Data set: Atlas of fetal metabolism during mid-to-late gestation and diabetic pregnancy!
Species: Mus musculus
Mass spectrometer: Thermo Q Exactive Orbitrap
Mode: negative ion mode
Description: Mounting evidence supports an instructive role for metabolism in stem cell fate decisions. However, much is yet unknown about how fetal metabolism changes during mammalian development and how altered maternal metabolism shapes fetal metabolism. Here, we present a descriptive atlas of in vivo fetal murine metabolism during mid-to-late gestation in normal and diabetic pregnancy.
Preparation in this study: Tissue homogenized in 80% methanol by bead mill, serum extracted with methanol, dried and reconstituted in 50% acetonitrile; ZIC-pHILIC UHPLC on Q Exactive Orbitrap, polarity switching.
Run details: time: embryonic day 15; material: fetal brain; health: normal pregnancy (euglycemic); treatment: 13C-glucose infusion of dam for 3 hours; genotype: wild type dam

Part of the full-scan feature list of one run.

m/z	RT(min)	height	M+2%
834.527	1.39	1.4e6	23
885.547	1.39	1.2e6	20
883.531	1.39	7.0e5	-
747.516	1.39	5.5e5	26
971.571	1.39	5.0e5	-
810.528	1.39	4.4e5	-
882.526	1.39	3.1e5	-
857.516	1.39	2.9e5	24
653.299	1.44	7.8e5	-
746.511	1.44	4.1e5	-
485.560	1.44	4.0e5	-
485.234	1.44	3.7e5	-
788.515	1.44	2.3e5	-
485.281	1.49	1.6e8	5
547.281	1.49	5.1e7	7
842.553	1.49	1.9e6	-
339.199	1.49	9.5e5	-
868.568	1.49	8.5e5	-
866.553	1.49	7.5e5	-
697.290	1.49	7.4e5	-
846.585	1.49	5.8e5	24
870.584	1.49	5.8e5	27
762.507	1.49	5.4e5	-
840.537	1.49	4.8e5	-
121.321	1.49	4.0e5	-
816.538	1.49	3.9e5	-
469.247	1.49	3.6e5	-
722.511	1.49	2.5e5	-
864.538	1.49	2.4e5	-
283.263	1.53	3.5e7	2
182.963	1.53	1.3e7	-
792.538	1.53	5.1e6	15
311.168	1.53	3.4e6	4
325.183	1.53	3.2e6	5
820.569	1.53	3.1e6	18
818.553	1.53	2.1e6	-
281.248	1.53	1.6e6	-
327.232	1.53	1.1e6	19
790.521	1.53	1.1e6	-
766.520	1.53	9.7e5	21
297.152	1.53	8.6e5	-
485.158	1.53	8.6e5	-
764.505	1.53	8.5e5	-
485.395	1.53	8.2e5	-
357.300	1.53	7.4e5	-
470.256	1.53	5.3e5	-
547.325	1.53	3.4e5	-
485.212	1.53	3.0e5	-
547.134	1.53	2.6e5	-
280.234	1.53	2.3e5	-
255.247	1.53	2.3e5	-
546.942	1.53	2.3e5	-
227.201	1.58	8.0e7	1
255.232	1.58	6.1e7	1
282.279	1.58	5.5e6	2
449.149	1.58	1.7e6	-
447.133	1.58	1.1e6	-
280.316	1.58	1.0e6	-
280.140	1.58	8.7e5	-
324.253	1.58	8.5e5	-
265.147	1.58	8.4e5	-
303.232	1.58	7.8e5	-
280.280	1.58	7.7e5	-
280.216	1.58	6.6e5	-
308.295	1.58	6.5e5	-
279.233	1.58	5.4e5	-
241.216	1.58	5.3e5	-
280.385	1.58	4.8e5	-
303.144	1.58	4.7e5	-
269.248	1.58	4.6e5	-
253.217	1.58	4.6e5	-
280.207	1.58	4.3e5	-
297.243	1.58	4.1e5	-
269.212	1.58	3.7e5	-
412.188	1.58	3.1e5	-
329.269	1.58	3.0e5	-
431.137	1.58	2.9e5	-
283.210	1.58	2.8e5	-
280.200	1.58	2.8e5	-
547.246	1.58	2.7e5	-
814.522	1.58	2.7e5	-
283.137	1.58	2.4e5	-
326.269	1.58	2.4e5	-
401.290	1.58	2.3e5	-
280.264	1.63	1.2e8	2
278.248	1.63	1.7e7	5
254.248	1.63	8.1e6	2
205.159	1.63	3.5e6	-
385.177	1.63	2.0e6	7
342.264	1.63	1.7e6	-
292.227	1.63	1.0e6	-
199.169	1.63	8.3e5	-
355.167	1.63	7.2e5	-
296.259	1.63	7.1e5	-
227.163	1.63	5.6e5	-
185.153	1.63	3.7e5	-
294.243	1.63	3.6e5	-
213.185	1.63	3.3e5	-
70.066	1.63	2.9e5	-
315.217	1.63	2.8e5	-
301.201	1.63	2.6e5	-
298.238	1.63	2.5e5	-
340.248	1.63	2.3e5	33
314.269	1.69	2.6e6	-
171.138	1.69	1.7e6	-
417.154	1.69	7.7e5	-
226.217	1.69	6.0e5	-
308.222	1.69	5.1e5	-
198.185	1.69	2.6e5	-
276.233	1.69	2.4e5	-
255.280	1.69	2.4e5	-
157.122	1.74	2.7e6	-
312.254	1.74	2.1e6	-
310.238	1.74	1.1e6	-
480.309	1.74	3.5e5	-
582.339	1.74	3.4e5	-
326.233	1.74	3.4e5	-
452.277	1.74	3.4e5	-
165.039	1.74	2.3e5	-
556.324	1.79	2.1e6	7
328.248	1.79	1.1e6	-
584.355	1.79	6.0e5	-
143.106	1.83	5.0e6	-
233.076	1.83	2.5e6	-
467.159	1.83	7.9e5	-
163.075	1.83	3.2e5	-
170.117	1.83	2.7e5	-
148.951	1.83	2.6e5	-
202.053	1.83	2.3e5	-
239.176	1.88	2.8e6	-
129.091	1.88	2.7e6	-
227.176	1.88	9.0e5	-
142.098	1.88	3.7e5	-
285.206	1.88	2.8e5	-
186.149	1.88	2.3e5	-
213.160	1.93	3.1e5	-
199.144	1.98	2.6e7	-
115.075	1.98	1.9e7	-
129.054	1.98	1.4e7	-
190.144	1.98	4.9e6	-
254.116	1.98	3.2e6	-
181.133	1.98	2.0e6	-
202.107	1.98	1.9e6	-
685.433	1.98	8.6e5	-
172.097	1.98	5.2e5	-
257.175	1.98	4.4e5	-
172.133	1.98	2.8e5	-
200.128	1.98	2.5e5	-
159.101	1.98	2.4e5	-
242.139	1.98	2.3e5	-
135.044	2.03	1.2e6	-
112.984	2.03	8.9e5	-
185.128	2.03	3.8e5	27
169.097	2.08	8.3e5	-
172.990	2.13	2.3e6	4
103.039	2.13	8.5e5	-
188.092	2.13	2.9e5	8
149.000	2.19	2.6e6	-
190.053	2.19	5.7e5	-
179.010	2.19	3.8e5	-
115.039	2.24	6.6e5	-
134.046	2.34	5.4e5	-
121.028	2.45	1.8e7	-
117.054	2.50	8.0e5	-
125.034	2.55	4.1e5	4
176.037	2.55	2.9e5	5
194.012	2.76	4.7e5	6
87.044	2.82	2.3e5	-
217.003	3.08	4.5e5	31
204.065	3.18	4.4e5	-
103.039	3.24	1.4e6	-
111.019	3.34	1.7e6	1
218.102	3.45	9.4e6	1
437.213	3.45	8.0e5	3
281.098	3.45	2.4e5	-
240.084	3.50	2.5e5	-
134.046	3.66	2.6e5	-
189.003	3.72	1.1e6	1
117.018	3.72	7.2e5	-
356.028	3.77	8.9e5	14
379.014	3.77	4.4e5	-
161.008	3.77	2.9e5	-
89.023	3.82	7.4e5	-
130.049	3.82	6.6e5	6
385.128	3.82	5.2e5	14
166.017	3.87	7.8e6	12
112.050	3.87	3.2e5	-
92.032	3.93	4.2e5	-
190.071	3.98	7.8e5	9
193.081	3.98	3.1e5	-
164.070	4.03	6.4e6	1
181.049	4.03	3.1e6	-
160.060	4.03	1.1e6	-
196.027	4.03	4.7e5	5
410.086	4.09	2.7e5	10
89.044	4.09	2.5e5	-
92.033	4.14	3.9e7	1
90.026	4.14	1.2e7	2
89.046	4.14	6.7e5	-
89.023	4.19	9.9e7	12
